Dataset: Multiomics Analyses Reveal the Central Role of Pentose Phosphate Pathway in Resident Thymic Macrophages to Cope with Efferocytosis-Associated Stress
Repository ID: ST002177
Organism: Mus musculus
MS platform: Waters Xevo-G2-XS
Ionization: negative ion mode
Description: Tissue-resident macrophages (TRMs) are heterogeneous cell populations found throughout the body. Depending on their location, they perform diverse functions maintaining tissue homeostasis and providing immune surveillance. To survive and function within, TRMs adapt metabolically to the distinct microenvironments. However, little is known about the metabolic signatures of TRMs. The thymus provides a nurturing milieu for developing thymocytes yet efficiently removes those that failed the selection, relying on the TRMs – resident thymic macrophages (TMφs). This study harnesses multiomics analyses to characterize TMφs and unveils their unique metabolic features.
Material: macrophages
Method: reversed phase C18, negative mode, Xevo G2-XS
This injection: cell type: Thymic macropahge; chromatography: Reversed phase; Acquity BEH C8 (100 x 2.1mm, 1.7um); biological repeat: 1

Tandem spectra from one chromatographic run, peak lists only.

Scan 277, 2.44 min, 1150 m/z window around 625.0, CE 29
(159.9,1000)
(116.9,711)
(196.9,594)
(274.9,431)
(87.0,417)
(177.9,413)
(214.9,382)
(97.0,380)
(143.1,353)
(178.9,299)
(115.9,277)
(137.0,261)
(155.0,249)
(128.0,245)
(99.9,242)
(218.9,225)
(130.1,220)
(80.0,219)
(160.9,199)
(77.0,197)
(113.1,180)
(120.0,173)
(185.1,166)

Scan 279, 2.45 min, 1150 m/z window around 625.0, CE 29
(159.9,1000)
(116.9,836)
(87.0,605)
(196.9,546)
(274.9,507)
(177.9,414)
(143.1,401)
(97.0,400)
(178.9,352)
(214.9,342)
(155.0,311)
(99.9,303)
(97.0,296)
(136.9,277)
(80.0,271)
(155.0,260)
(115.9,249)
(193.1,233)
(154.9,222)
(130.1,222)
(113.1,221)
(218.9,216)
(134.0,208)
(128.0,200)
(81.0,195)
(160.9,195)
(77.0,193)

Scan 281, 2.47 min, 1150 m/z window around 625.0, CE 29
(134.0,1000)
(159.9,749)
(116.9,627)
(177.9,453)
(87.0,428)
(196.9,409)
(143.1,375)
(214.9,350)
(274.9,342)
(178.9,311)
(97.0,271)
(136.9,249)
(155.0,247)
(97.0,245)
(99.9,241)
(214.0,225)
(154.9,203)
(193.1,202)
(115.9,191)
(224.2,184)
(130.1,181)
(80.0,180)
(218.9,180)
(176.9,176)
(113.1,163)
(128.0,160)

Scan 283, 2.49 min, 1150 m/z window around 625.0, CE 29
(224.2,1000)
(217.0,771)
(159.9,678)
(116.9,615)
(166.1,596)
(87.0,465)
(196.9,446)
(274.9,345)
(134.0,342)
(177.9,318)
(97.1,301)
(214.9,294)
(178.9,289)
(143.1,280)
(99.9,244)
(115.9,232)
(97.0,216)
(136.9,215)
(97.0,203)
(155.0,200)
(80.0,183)
(155.0,175)
(113.1,173)
(225.2,173)

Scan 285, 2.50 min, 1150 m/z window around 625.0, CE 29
(217.0,1000)
(159.9,876)
(116.9,703)
(87.0,507)
(196.9,456)
(177.9,451)
(274.9,415)
(224.2,380)
(214.9,375)
(97.0,344)
(143.1,335)
(97.1,297)
(80.0,273)
(178.9,271)
(155.0,252)
(99.9,248)
(155.0,226)
(137.0,223)
(166.1,220)
(174.1,212)
(200.0,209)
(218.9,190)
(113.1,188)
(130.1,186)
(176.9,185)

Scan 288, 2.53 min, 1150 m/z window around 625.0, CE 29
(159.9,1000)
(116.9,871)
(174.1,823)
(196.9,722)
(214.9,580)
(87.0,530)
(177.9,497)
(274.9,479)
(177.9,469)
(178.9,459)
(97.0,396)
(115.9,379)
(99.9,372)
(143.1,369)
(137.0,355)
(97.1,351)
(128.0,340)
(143.0,332)
(155.0,328)
(80.0,324)
(155.0,314)
(136.9,274)
(218.9,273)
(162.1,270)
(200.0,270)
(113.1,242)
(99.0,241)
(81.0,229)

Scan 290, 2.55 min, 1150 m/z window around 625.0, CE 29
(159.9,1000)
(116.9,914)
(196.9,572)
(274.9,542)
(87.0,479)
(214.9,467)
(177.9,462)
(97.0,436)
(178.9,385)
(97.1,371)
(99.9,359)
(143.1,358)
(115.9,326)
(155.0,314)
(136.9,298)
(126.1,285)
(232.1,273)
(311.1,268)
(155.0,262)
(128.0,261)
(155.0,256)
(143.0,245)
(80.0,242)
(218.9,231)
(130.1,228)
(77.0,205)

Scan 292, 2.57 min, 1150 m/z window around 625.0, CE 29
(311.1,1000)
(232.1,946)
(159.9,887)
(116.9,694)
(196.9,506)
(247.1,496)
(177.9,460)
(143.0,441)
(274.9,397)
(87.0,389)
(97.0,352)
(143.1,348)
(214.9,320)
(178.9,318)
(214.9,316)
(279.1,315)
(274.9,311)
(128.0,302)
(99.9,289)
(97.0,265)
(207.0,261)
(155.0,247)
(163.1,246)
(233.1,244)
(80.0,241)

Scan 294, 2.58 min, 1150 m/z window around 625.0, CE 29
(159.9,1000)
(143.1,897)
(116.9,871)
(107.1,602)
(179.1,601)
(87.0,581)
(274.9,552)
(196.9,548)
(177.9,488)
(178.9,477)
(143.1,476)
(97.0,459)
(232.1,444)
(80.0,442)
(311.1,436)
(207.0,395)
(178.1,377)
(99.9,376)
(128.0,374)
(214.9,367)
(232.1,367)
(214.9,344)
(97.0,340)
(527.3,334)
(137.0,331)
(155.0,313)
(264.2,312)
(349.1,305)

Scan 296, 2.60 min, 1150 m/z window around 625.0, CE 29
(159.9,1000)
(116.9,726)
(179.1,562)
(196.9,545)
(87.0,536)
(97.0,468)
(264.2,430)
(214.9,375)
(143.1,373)
(274.9,367)
(99.9,366)
(115.9,365)
(274.9,346)
(178.9,343)
(178.0,328)
(97.1,313)
(79.0,306)
(177.9,293)
(136.9,281)
(181.2,281)
(155.0,279)
(81.0,276)
(128.0,268)
(143.0,252)
(218.9,251)
(154.9,250)
(145.1,236)

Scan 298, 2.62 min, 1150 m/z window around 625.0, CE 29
(159.9,1000)
(116.9,777)
(196.9,538)
(87.0,537)
(177.9,503)
(178.9,392)
(97.0,386)
(274.9,371)
(99.9,329)
(214.9,312)
(319.1,306)
(143.1,304)
(79.0,285)
(97.1,255)
(136.9,245)
(319.1,243)
(155.0,224)
(160.9,224)
(115.9,221)
(155.0,221)
(145.1,212)
(218.9,212)
(80.0,187)
(176.9,184)
(77.0,180)

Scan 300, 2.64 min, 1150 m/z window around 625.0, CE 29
(159.9,1000)
(116.9,868)
(87.0,575)
(143.0,556)
(196.9,542)
(196.9,537)
(274.9,500)
(97.0,456)
(178.9,411)
(177.9,409)
(214.9,374)
(128.0,365)
(99.9,339)
(319.1,325)
(97.1,320)
(115.9,310)
(319.1,291)
(136.9,289)
(143.1,270)
(145.1,269)
(154.9,261)
(155.0,255)
(160.9,212)
(218.9,210)

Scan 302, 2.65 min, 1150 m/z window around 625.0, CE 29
(116.9,1000)
(159.9,969)
(196.9,579)
(143.0,523)
(274.9,447)
(87.0,431)
(97.0,417)
(177.9,396)
(214.9,367)
(178.9,366)
(97.0,349)
(115.9,332)
(99.9,324)
(155.0,312)
(155.0,312)
(128.0,306)
(136.9,284)
(218.9,277)
(143.1,275)
(77.0,194)

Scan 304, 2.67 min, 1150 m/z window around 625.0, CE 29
(159.9,1000)
(116.9,963)
(196.9,572)
(177.9,541)
(274.9,467)
(87.0,464)
(214.9,374)
(97.0,361)
(143.1,361)
(178.9,344)
(115.9,316)
(136.9,314)
(99.9,304)
(178.9,286)
(97.1,280)
(155.0,268)
(160.9,257)
(81.0,232)
(155.0,232)
(176.9,224)
(145.1,221)
(143.1,201)
(218.9,198)
(77.0,195)
(113.1,190)

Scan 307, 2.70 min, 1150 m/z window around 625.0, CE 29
(159.9,1000)
(116.9,854)
(196.9,529)
(97.0,471)
(136.0,471)
(177.9,424)
(274.9,407)
(87.0,402)
(214.9,361)
(152.1,334)
(99.9,333)
(178.9,320)
(190.1,291)
(97.0,268)
(143.1,263)
(136.9,259)
(124.0,254)
(155.0,242)
(155.0,233)
(160.9,231)
(115.9,225)
(81.0,206)
(218.9,201)
(188.9,196)
(225.2,194)
(176.9,192)

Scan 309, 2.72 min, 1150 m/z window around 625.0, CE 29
(159.9,1000)
(116.9,974)
(136.0,869)
(196.9,557)
(97.0,555)
(177.9,435)
(274.9,409)
(87.0,388)
(124.0,351)
(152.1,349)
(403.2,343)
(190.1,337)
(99.9,322)
(403.2,321)
(178.9,317)
(214.9,314)
(139.0,303)
(143.1,290)
(207.1,271)
(115.9,267)
(81.0,251)
(97.1,248)
(167.0,236)
(137.0,230)
(350.1,229)
(77.0,220)
(154.9,216)

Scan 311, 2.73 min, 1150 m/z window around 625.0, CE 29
(234.1,1000)
(159.9,863)
(79.0,734)
(281.1,693)
(116.9,618)
(219.0,548)
(403.2,413)
(97.0,400)
(207.1,357)
(196.9,354)
(196.9,354)
(87.0,341)
(93.0,337)
(207.1,335)
(177.9,325)
(235.1,307)
(274.9,300)
(99.9,296)
(139.0,294)
(214.9,291)
(249.1,265)
(143.0,252)
(143.1,250)
(205.2,238)
(186.0,232)

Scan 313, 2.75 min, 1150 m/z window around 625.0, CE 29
(234.1,1000)
(281.1,785)
(219.0,500)
(79.0,496)
(235.1,305)
(159.9,301)
(143.0,261)
(165.0,252)
(249.1,247)
(116.9,229)
(208.1,178)
(128.0,172)
(196.9,161)
(97.0,158)
(192.0,155)
(487.1,146)
(87.0,141)
(177.9,139)
(180.1,137)
(163.1,137)
(93.0,131)
(171.0,131)
(205.2,128)
(274.9,120)
(282.1,120)
(285.1,118)

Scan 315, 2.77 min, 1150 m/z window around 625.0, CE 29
(159.9,1000)
(234.1,988)
(116.9,918)
(97.0,699)
(281.1,595)
(196.9,556)
(87.0,510)
(163.1,503)
(219.0,493)
(274.9,445)
(177.9,423)
(143.1,403)
(99.9,371)
(214.9,363)
(143.0,357)
(178.9,348)
(97.0,326)
(235.1,316)
(180.1,304)
(79.0,299)
(136.9,295)
(128.0,268)
(115.9,265)
(77.0,263)
(165.0,261)
(171.0,260)
(106.0,258)

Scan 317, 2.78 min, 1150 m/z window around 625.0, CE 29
(214.1,1000)
(159.9,321)
(116.9,276)
(97.0,270)
(202.1,256)
(196.9,207)
(246.1,207)
(172.0,174)
(274.9,156)
(177.9,150)
(215.1,148)
(173.0,146)
(87.0,135)
(214.9,130)
(274.9,128)
(178.9,114)
(99.9,112)
(199.1,101)
(143.1,101)
(136.9,97)
(155.0,91)
(115.9,91)
(145.0,89)

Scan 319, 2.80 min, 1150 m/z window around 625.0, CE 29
(315.1,1000)
(214.1,940)
(202.0,672)
(159.9,623)
(116.9,527)
(97.0,424)
(196.9,381)
(196.9,359)
(241.0,328)
(274.9,324)
(87.0,292)
(177.9,292)
(178.9,268)
(202.1,253)
(99.9,250)
(81.0,248)
(214.9,227)
(115.9,227)
(80.0,207)
(155.0,198)
(316.1,190)
(256.0,188)
(145.0,188)
(246.1,185)
(143.1,185)

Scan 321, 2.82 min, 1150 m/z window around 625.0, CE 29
(315.1,1000)
(202.0,613)
(241.0,301)
(159.9,282)
(116.9,242)
(97.0,174)
(81.0,168)
(196.9,162)
(256.0,154)
(316.1,141)
(80.0,130)
(87.0,121)
(214.9,120)
(274.9,108)
(177.9,103)
(274.9,99)
(99.9,93)
(115.9,85)
(143.1,85)
(137.0,82)
(257.0,81)
(178.9,81)
(145.1,80)

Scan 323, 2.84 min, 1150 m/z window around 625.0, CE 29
(159.9,1000)
(116.9,907)
(97.0,579)
(196.9,573)
(87.0,537)
(274.9,483)
(315.1,453)
(143.1,422)
(177.9,414)
(80.0,373)
(178.9,353)
(99.9,347)
(214.9,327)
(115.9,311)
(97.0,290)
(81.0,282)
(214.9,280)
(136.9,261)
(218.9,256)
(154.9,256)
(202.0,251)
(155.0,248)
(313.3,237)
(77.0,227)
(381.1,220)
(145.1,217)

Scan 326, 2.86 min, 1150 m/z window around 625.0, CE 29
(159.9,1000)
(116.9,896)
(196.9,611)
(97.0,606)
(87.0,517)
(214.9,496)
(274.9,488)
(177.9,480)
(274.9,445)
(143.1,439)
(178.9,421)
(99.9,401)
(381.1,363)
(177.1,362)
(115.9,351)
(154.9,336)
(155.0,334)
(207.1,309)
(97.0,297)
(136.9,292)
(80.0,289)
(245.2,284)
(313.3,280)
(188.9,279)
(188.9,271)
(145.1,269)
(218.9,267)
(113.1,260)

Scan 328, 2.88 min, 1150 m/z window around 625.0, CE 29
(159.9,1000)
(116.9,794)
(97.0,729)
(196.9,560)
(274.9,475)
(79.0,462)
(178.9,430)
(177.9,424)
(177.9,419)
(87.0,417)
(143.1,409)
(115.9,383)
(214.9,381)
(99.9,324)
(155.0,314)
(177.1,314)
(218.9,303)
(313.3,274)
(129.1,267)
(155.0,265)
(145.1,258)
(137.0,250)
(113.1,236)

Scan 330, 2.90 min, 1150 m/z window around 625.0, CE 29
(97.0,1000)
(159.9,983)
(116.9,859)
(196.9,542)
(274.9,534)
(196.9,502)
(449.1,492)
(80.0,485)
(449.2,428)
(206.2,416)
(177.9,411)
(87.0,388)
(236.1,377)
(79.0,373)
(115.9,367)
(214.9,354)
(178.9,334)
(99.9,322)
(77.0,289)
(97.1,281)
(155.0,272)
(113.1,263)
(143.1,260)
(137.0,258)
(221.2,252)
(160.9,250)
(155.0,249)
(313.3,244)

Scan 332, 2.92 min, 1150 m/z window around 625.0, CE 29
(159.9,1000)
(116.9,787)
(97.0,771)
(221.2,651)
(196.9,535)
(79.0,457)
(80.0,436)
(449.1,420)
(274.9,411)
(87.0,401)
(177.9,397)
(99.9,380)
(214.9,363)
(214.9,347)
(178.9,341)
(115.9,317)
(236.1,297)
(155.0,292)
(143.1,291)
(449.1,289)
(160.9,278)
(297.1,276)
(143.1,274)
(77.0,273)
(154.9,271)
(313.3,259)
(145.1,242)
(97.1,241)

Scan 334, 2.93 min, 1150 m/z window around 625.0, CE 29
(159.9,1000)
(116.9,950)
(196.9,684)
(97.0,620)
(274.9,441)
(177.9,432)
(87.0,428)
(178.9,413)
(177.9,403)
(274.9,398)
(214.9,386)
(407.3,349)
(136.9,348)
(115.9,345)
(99.9,333)
(80.0,321)
(143.1,313)
(77.0,287)
(155.0,286)
(178.9,261)
(193.1,258)
(145.1,253)
(160.9,253)
(155.0,247)
(218.9,241)
(153.0,232)
(188.9,220)
(176.9,208)

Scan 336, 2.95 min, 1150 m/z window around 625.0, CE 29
(267.1,1000)
(159.9,359)
(116.9,261)
(251.1,260)
(97.0,217)
(196.9,197)
(274.9,164)
(252.1,159)
(87.0,153)
(177.9,142)
(268.1,131)
(268.1,124)
(214.9,122)
(178.9,122)
(115.9,113)
(154.9,108)
(80.0,106)
(407.3,106)
(137.0,100)
(99.9,100)
(143.1,99)
(155.0,95)
(218.9,89)
(346.1,85)

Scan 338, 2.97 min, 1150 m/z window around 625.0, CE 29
(267.1,1000)
(251.1,231)
(252.1,166)
(268.1,122)
(159.9,114)
(116.9,101)
(196.9,83)
(97.0,81)
(151.0,81)
(151.0,79)
(207.1,70)
(274.9,70)
(177.1,65)
(115.9,62)
(87.0,58)
(177.9,54)
(214.9,50)
(192.1,48)
(97.0,46)
(178.9,45)
(191.1,41)
(154.9,41)
